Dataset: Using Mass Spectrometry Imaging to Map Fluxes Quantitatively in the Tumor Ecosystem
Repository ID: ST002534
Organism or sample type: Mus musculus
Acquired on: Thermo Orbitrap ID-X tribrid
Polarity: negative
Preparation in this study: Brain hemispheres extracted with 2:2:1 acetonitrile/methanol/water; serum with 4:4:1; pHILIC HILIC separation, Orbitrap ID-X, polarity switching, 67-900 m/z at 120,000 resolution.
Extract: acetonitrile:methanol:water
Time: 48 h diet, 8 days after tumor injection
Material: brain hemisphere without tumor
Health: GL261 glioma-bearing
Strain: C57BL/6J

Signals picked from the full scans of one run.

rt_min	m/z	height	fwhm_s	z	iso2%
6.29	192.070	2.3e4	7	-	-
6.29	130.066	2.0e4	8	-	-
6.29	103.004	2.0e4	7	-	-
6.29	411.196	7.7e3	8	-	-
6.29	153.538	7.0e3	10	-	-
6.29	105.936	6.7e3	14	-	-
6.29	154.947	6.3e3	17	-	-
6.29	672.132	4.6e3	7	-	-
6.29	793.172	4.1e3	8	-	-
6.29	148.080	3.0e3	14	-	-
6.29	88.044	2.8e3	8	-	-
6.29	87.004	2.4e3	14	-	-
6.29	111.020	1.9e3	39	-	-
6.32	181.045	2.0e4	12	-	-
6.32	128.035	1.9e4	15	-	-
6.32	662.106	1.6e4	9	1	-
6.32	93.001	1.5e4	8	-	-
6.32	180.042	1.0e4	10	-	-
6.32	179.038	8.9e3	10	-	-
6.32	102.056	8.0e3	7	-	-
6.32	121.041	6.0e3	34	-	-
6.32	150.053	6.0e3	7	-	-
6.32	150.066	5.5e3	10	-	-
6.32	178.035	4.8e3	10	-	-
6.32	93.019	4.4e3	21	-	-
6.32	173.009	3.4e3	10	-	-
6.35	146.045	3.0e4	7	-	-
6.35	129.039	2.2e4	12	-	-
6.35	152.064	1.6e4	12	-	-
6.35	667.123	1.6e4	7	-	-
6.35	191.067	1.4e4	12	-	-
6.35	149.050	9.4e3	10	-	-
6.35	152.060	7.6e3	10	-	-
6.35	190.064	6.8e3	10	-	-
6.35	152.067	4.1e3	10	-	-
6.35	170.035	3.4e3	12	-	-
6.35	670.129	2.7e3	9	-	-
6.35	177.033	2.2e3	14	-	-
6.38	103.060	3.0e4	12	-	-
6.38	105.065	2.4e4	7	-	-
6.38	106.069	2.3e4	7	-	-
6.38	171.038	7.0e3	10	-	-
6.38	321.102	6.8e3	7	-	-
6.38	189.041	5.2e3	12	-	-
6.38	231.063	5.0e3	9	-	-
6.38	103.059	4.5e3	12	-	-
6.38	319.095	3.7e3	7	-	-
6.38	672.140	3.1e3	9	-	-
6.38	665.114	2.7e3	12	-	-
6.38	188.057	2.5e3	9	-	-
6.38	151.073	2.0e3	9	-	-
6.38	115.040	1.7e3	9	-	-
6.41	103.004	3.0e4	12	-	-
6.41	145.062	2.0e4	5	-	-
6.41	322.105	1.1e4	7	-	-
6.41	323.109	1.1e4	9	-	-
6.41	324.113	8.7e3	9	-	-
6.41	173.045	7.6e3	12	-	-
6.41	172.041	7.0e3	12	-	-
6.41	325.115	5.9e3	7	-	-
6.41	320.098	5.2e3	7	-	-
6.41	150.040	3.3e3	7	-	-
6.41	194.906	2.9e3	10	-	-
6.44	149.061	1.2e4	12	-	-
6.44	152.047	1.1e4	10	-	-
6.44	151.069	6.3e3	12	-	-
6.44	149.063	5.2e3	10	-	-
6.44	151.071	3.0e3	9	-	-
6.44	150.068	2.6e3	9	-	-
6.47	156.946	9.6e3	9	-	-
6.47	162.983	1.9e3	9	-	-
6.49	130.051	3.6e4	7	-	-
6.49	127.051	1.3e4	7	-	-
6.52	129.058	3.0e4	12	-	-
6.52	95.980	2.0e4	42	-	-
6.52	180.070	1.9e4	15	-	-
6.52	115.023	1.3e4	10	-	-
6.52	92.022	9.6e3	19	-	-
6.52	155.002	7.2e3	15	-	-
6.55	117.057	3.5e4	8	-	-
6.55	178.060	3.4e4	7	-	-
6.55	538.176	3.1e4	7	1	-
6.55	283.264	2.5e4	17	-	-
6.55	116.026	2.3e4	8	-	-
6.55	160.044	2.2e4	10	-	-
6.55	177.056	2.1e4	7	-	-
6.55	147.030	1.8e4	14	-	-
6.55	180.072	1.7e4	13	-	-
6.55	379.098	1.5e4	8	-	-
6.55	179.067	1.2e4	13	-	-
6.55	91.031	1.2e4	29	-	-
6.55	293.176	1.1e4	20	-	-
6.55	341.109	1.0e4	7	-	-
6.55	159.040	1.0e4	12	-	-
6.55	378.094	1.0e4	12	-	-
6.55	363.126	9.8e3	10	-	-
6.55	125.900	8.8e3	13	-	-
6.58	356.112	3.4e4	8	-	-
6.58	541.186	3.3e4	8	-	-
6.58	542.188	3.1e4	8	-	-
6.58	118.014	2.9e4	12	-	-
6.58	381.104	2.6e4	10	-	-
6.58	540.183	2.5e4	7	-	-
6.58	380.101	2.5e4	10	-	-
6.58	126.905	2.1e4	8	-	-
6.58	377.090	2.1e4	10	-	-
6.58	166.054	2.0e4	12	-	-
6.58	382.107	2.0e4	10	-	-
6.58	349.089	1.9e4	7	-	-
6.58	537.172	1.9e4	8	-	-
6.58	543.192	1.8e4	7	-	-
6.58	117.010	1.7e4	8	-	-
6.58	115.050	1.7e4	8	-	-
6.58	352.099	1.6e4	7	-	-
6.58	228.064	1.5e4	8	-	-
6.58	161.047	1.5e4	10	-	-
6.58	112.040	1.5e4	12	-	-
6.58	376.087	1.5e4	12	-	-
6.58	114.047	1.3e4	8	-	-
6.58	375.084	1.2e4	13	-	-
6.58	176.052	1.2e4	12	-	-
6.58	104.062	1.1e4	15	-	-
6.58	357.108	9.9e3	7	-	-
6.58	361.121	9.0e3	10	-	-
6.58	142.051	8.2e3	10	-	-
6.58	351.095	8.2e3	8	-	-
6.58	87.009	8.0e3	12	-	-
6.58	270.813	7.0e3	15	-	-
6.61	114.020	3.6e4	12	-	-
6.61	177.047	3.4e4	13	-	-
6.61	91.050	3.0e4	13	-	-
6.61	156.030	2.7e4	10	-	-
6.61	202.043	2.7e4	12	-	-
6.61	112.986	2.6e4	17	-	-
6.61	175.038	2.4e4	10	-	-
6.61	116.054	2.3e4	10	-	-
6.61	383.111	2.2e4	7	-	-
6.61	96.978	2.2e4	19	-	-
6.61	544.195	2.1e4	8	-	-
6.61	115.004	2.0e4	12	-	-
6.61	102.056	2.0e4	13	-	-
6.61	168.043	1.9e4	12	-	-
6.61	177.045	1.4e4	10	-	-
6.61	74.024	1.2e4	12	-	-
6.61	77.970	1.0e4	20	-	-
6.61	536.168	7.6e3	8	-	-
6.61	75.009	7.4e3	17	-	-
6.61	121.030	7.2e3	15	-	-
6.61	196.023	6.7e3	13	-	-
6.63	103.039	3.1e4	12	-	-
6.63	74.991	1.2e4	17	-	-
6.63	131.035	1.1e4	13	-	-
6.63	157.123	1.0e4	17	-	-
6.63	180.078	7.3e3	13	-	-
6.66	91.031	1.1e4	19	-	-
6.66	74.025	6.6e3	10	-	-
6.66	148.040	6.0e3	7	-	-
6.69	78.958	3.3e4	17	-	-
6.69	166.055	1.9e4	9	-	-
6.69	93.001	1.7e4	22	-	-
6.69	385.059	1.4e4	7	2	-
6.69	771.125	1.2e4	5	1	-
6.69	134.047	1.1e4	17	-	-
6.69	75.962	1.1e4	7	-	-
6.69	85.030	6.2e3	20	-	-
6.69	383.052	5.8e3	7	-	-
6.69	281.249	4.8e3	7	-	-
6.69	79.957	4.4e3	7	-	-
6.69	228.037	3.8e3	7	-	-
6.69	146.046	3.1e3	5	-	-
6.69	96.985	2.6e3	14	-	-
6.69	91.040	2.6e3	25	-	-
6.72	104.035	3.7e4	7	-	-
6.72	766.108	3.4e4	9	-	-
6.72	382.551	3.4e4	7	1	-
6.72	171.006	2.0e4	11	-	-
6.72	126.905	1.9e4	24	-	-
6.72	107.045	1.9e4	7	-	-
6.72	177.041	1.4e4	10	-	-
6.72	101.025	1.3e4	27	-	-
6.72	105.038	1.3e4	5	-	-
6.72	254.698	1.3e4	9	-	-
6.72	75.036	7.6e3	7	-	-
6.72	99.020	4.9e3	9	-	-
6.72	300.050	4.7e3	20	-	-
6.72	93.019	4.7e3	7	-	-
6.72	129.019	4.5e3	11	-	-
6.72	226.030	4.4e3	7	-	-
6.72	237.125	4.1e3	25	-	-
6.72	166.029	4.0e3	7	-	-
6.72	157.022	2.8e3	7	-	-
6.78	74.025	2.6e4	9	-	-
6.78	119.025	1.9e4	13	-	-
6.78	149.056	9.3e3	12	-	-
6.78	76.032	8.8e3	7	-	-
6.78	150.060	6.7e3	7	-	-
6.78	75.028	3.9e3	9	-	-
6.78	96.985	2.9e3	20	-	-
6.78	147.049	2.6e3	7	-	-
6.78	107.934	2.3e3	13	-	-
6.78	232.925	1.7e3	16	-	-
6.81	237.062	3.3e4	12	-	-
6.81	149.036	1.7e4	11	-	-
6.81	95.980	1.5e4	22	-	-
6.81	332.060	1.0e4	11	-	-
6.81	172.958	7.8e3	24	-	-
6.81	330.053	6.8e3	11	-	-
6.81	148.033	5.1e3	5	-	-
6.81	77.970	4.0e3	13	-	-
6.81	308.077	2.6e3	9	-	-
6.81	326.039	2.6e3	11	-	-
6.81	327.043	2.5e3	9	-	-
6.81	189.041	2.2e3	7	-	-
6.81	117.929	1.7e3	9	-	-
6.84	133.013	3.7e4	7	-	-
6.84	93.002	2.1e4	22	-	-
6.84	150.039	1.7e4	7	-	-
6.84	194.906	1.6e4	11	-	-
6.84	112.986	1.5e4	22	-	-
6.84	331.056	1.3e4	11	-	-
6.84	211.002	1.2e4	9	-	-
6.84	229.008	1.2e4	7	-	-
6.84	233.026	1.1e4	9	-	-
6.84	232.022	9.3e3	9	-	-
6.84	207.051	8.2e3	16	-	-
6.84	236.031	6.9e3	9	-	-
6.84	216.018	6.7e3	7	-	-
6.84	329.049	6.0e3	12	-	-
6.84	140.012	5.5e3	11	-	-
6.84	282.132	5.0e3	9	-	-
6.84	175.025	4.6e3	20	-	-
6.84	283.135	4.5e3	9	-	-
6.84	432.117	4.5e3	7	-	-
6.84	429.105	4.5e3	7	-	-
6.84	121.041	4.4e3	22	-	-
6.84	233.078	4.4e3	7	-	-
6.84	281.129	4.2e3	9	-	-
6.84	328.046	3.8e3	9	-	-
6.84	152.996	3.6e3	11	-	-
6.84	279.122	3.5e3	7	-	-
6.84	191.020	3.3e3	14	-	-
6.84	235.954	3.3e3	7	-	-
6.84	280.125	2.8e3	9	-	-
6.84	239.041	2.8e3	9	-	-
6.84	80.975	2.6e3	16	-	-
6.84	111.020	2.3e3	11	-	-
6.84	219.051	2.2e3	13	-	-
6.84	496.130	2.0e3	9	-	-
6.84	278.118	1.8e3	7	-	-
6.87	163.025	3.6e4	11	1	-
6.87	487.101	1.7e4	11	1	-
6.87	228.110	1.4e4	9	-	-
6.87	166.054	1.2e4	9	-	-
6.87	128.035	1.2e4	22	-	-
6.87	133.032	8.8e3	11	-	-
6.87	132.029	7.8e3	13	-	-
6.87	75.962	7.6e3	22	-	-
6.87	123.902	6.6e3	17	-	-
6.87	135.018	5.8e3	5	-	-
6.87	130.088	4.4e3	18	-	-
6.87	258.068	4.0e3	9	-	-
6.87	154.051	3.7e3	7	-	-
6.87	270.969	2.8e3	7	-	-
6.87	135.030	2.7e3	24	-	-
6.87	235.046	2.6e3	15	-	-
6.87	284.139	2.4e3	9	-	-
6.87	79.957	2.0e3	17	-	-
6.90	148.033	2.3e4	9	-	-
6.90	129.020	5.0e3	17	-	-
6.90	131.026	4.8e3	9	-	-
6.90	87.009	4.5e3	7	-	-
6.90	172.001	4.4e3	11	-	-
6.90	428.028	4.4e3	11	-	-
6.90	168.991	3.9e3	7	-	-
6.90	144.976	3.0e3	22	-	-
6.90	154.062	2.8e3	15	-	-
6.90	256.060	2.6e3	11	-	-
6.90	307.116	2.2e3	13	-	-
6.93	89.024	2.0e4	16	-	-
6.93	567.096	1.9e4	11	-	-
6.93	566.091	1.4e4	15	-	-
6.93	83.025	7.2e3	13	-	-
6.93	281.038	6.6e3	11	-	-
6.93	100.986	4.7e3	20	-	-
6.93	98.025	3.8e3	22	-	-
6.93	286.069	2.4e3	7	-	-
6.93	258.039	2.4e3	9	-	-
6.93	429.059	2.1e3	9	-	-
6.93	142.051	1.8e3	20	-	-
6.96	562.079	2.2e4	11	-	-
6.96	561.076	1.8e4	11	-	-
6.96	566.094	1.2e4	11	-	-
6.96	174.089	6.9e3	11	-	-
6.96	154.996	5.3e3	9	-	-
6.96	278.529	5.3e3	11	-	-
6.96	149.028	5.1e3	9	-	-
6.96	131.083	4.8e3	9	-	-
6.96	585.065	4.3e3	7	-	-
6.96	78.967	3.0e3	15	-	-
6.96	580.049	2.9e3	7	1	-
6.99	267.036	3.1e4	9	1	-
6.99	75.009	3.0e4	6	-	-
6.99	564.084	2.3e4	11	-	-
6.99	150.031	1.0e4	7	-	-
6.99	232.940	8.4e3	9	-	-
6.99	193.036	8.3e3	13	-	-
6.99	622.127	4.4e3	11	-	-
6.99	265.043	3.4e3	11	-	-
6.99	243.048	2.4e3	7	-	-
6.99	239.035	1.9e3	7	-	-
6.99	227.202	1.7e3	22	-	-
6.99	146.018	1.7e3	7	-	-
6.99	114.934	1.7e3	9	-	-
7.02	606.076	3.1e4	9	1	16
7.02	116.929	2.8e4	20	-	-
7.02	614.103	2.5e4	11	1	17
7.02	612.094	1.1e4	9	-	-
7.02	148.024	9.9e3	9	-	-
7.02	96.977	8.1e3	9	-	-
7.02	611.093	7.3e3	9	-	-
7.02	280.142	5.8e3	7	-	-
7.02	621.125	5.2e3	9	-	-
7.02	607.076	5.0e3	9	-	-
7.02	92.022	4.8e3	8	-	-
7.02	147.021	4.7e3	7	-	-
7.02	618.115	4.4e3	9	-	-
7.02	306.547	4.2e3	9	2	-
7.02	174.947	4.2e3	6	-	-
7.02	278.135	4.1e3	9	-	-
7.02	334.126	4.1e3	9	-	-
7.02	279.139	4.0e3	7	-	-
7.02	617.114	3.9e3	9	-	-
7.02	620.120	3.4e3	9	-	-
7.02	87.003	2.6e3	13	-	-
7.02	277.132	2.6e3	7	-	-
7.02	91.051	2.2e3	8	-	-
7.02	306.980	2.0e3	11	-	-
7.02	161.009	1.9e3	13	-	-
7.02	90.971	1.7e3	22	-	-
7.05	352.057	2.4e4	9	1	21
7.05	613.100	1.1e4	9	-	-
7.05	612.098	1.1e4	9	-	-
7.05	243.028	6.0e3	9	-	-
7.05	351.053	5.3e3	9	-	-
7.05	85.030	4.8e3	8	-	-
7.05	350.050	4.2e3	9	-	-
7.05	609.087	4.1e3	9	-	-
7.05	619.121	3.9e3	11	-	-
7.05	623.134	3.8e3	9	-	-
7.05	610.090	3.8e3	9	-	-
7.05	302.534	3.6e3	9	-	-
7.05	80.963	3.3e3	8	-	-
7.05	355.067	2.5e3	11	-	-
7.05	173.016	2.3e3	11	-	-
7.05	305.544	1.8e3	7	-	-
7.08	334.880	2.0e4	17	-	-
7.08	239.115	1.8e4	9	1	14
7.08	158.925	1.4e4	6	-	-
7.08	445.017	9.7e3	8	-	-
7.08	243.129	6.9e3	9	-	-
7.08	414.844	4.3e3	17	-	-
7.08	450.034	4.1e3	8	-	-
7.08	613.140	3.8e3	9	-	-
7.08	242.125	3.6e3	8	-	-
7.08	314.905	3.4e3	9	-	-
7.12	196.892	7.1e3	8	-	-
7.12	197.895	6.4e3	24	-	-
7.12	122.907	5.6e3	13	-	-
7.12	118.952	4.7e3	19	-	-
7.12	140.917	2.8e3	13	-	-
7.15	292.919	2.1e4	11	-	-
7.15	610.803	1.1e4	13	-	-
7.15	412.884	3.6e3	20	-	-
7.15	292.913	3.0e3	11	-	-
7.18	80.963	2.0e4	13	-	-
7.18	390.901	1.8e4	9	-	-
7.18	512.826	1.6e4	11	-	-
7.18	98.974	1.5e4	9	-	-
7.18	219.978	1.2e4	9	-	-
7.18	512.820	9.3e3	15	-	-
7.18	531.923	8.5e3	13	-	-
7.18	531.916	8.3e3	11	-	-
7.18	629.900	8.0e3	11	-	-
7.18	335.967	7.3e3	7	-	-
7.18	433.945	6.8e3	9	-	-
7.18	672.943	5.1e3	11	-	-
7.18	294.928	4.0e3	11	-	-
7.18	488.880	3.9e3	9	-	-
7.18	574.965	3.5e3	13	-	-
7.18	178.884	3.4e3	18	-	-
7.18	198.918	2.9e3	15	-	-
7.18	488.874	2.9e3	9	-	-
7.18	281.031	2.9e3	9	-	-
7.18	178.940	2.7e3	13	-	-
7.18	78.953	2.6e3	9	-	-
7.18	586.858	2.2e3	9	-	-
7.18	78.976	1.8e3	11	-	-
7.18	370.911	1.7e3	13	-	-
7.21	96.972	2.7e4	11	1	-
7.21	98.974	1.4e4	11	-	-
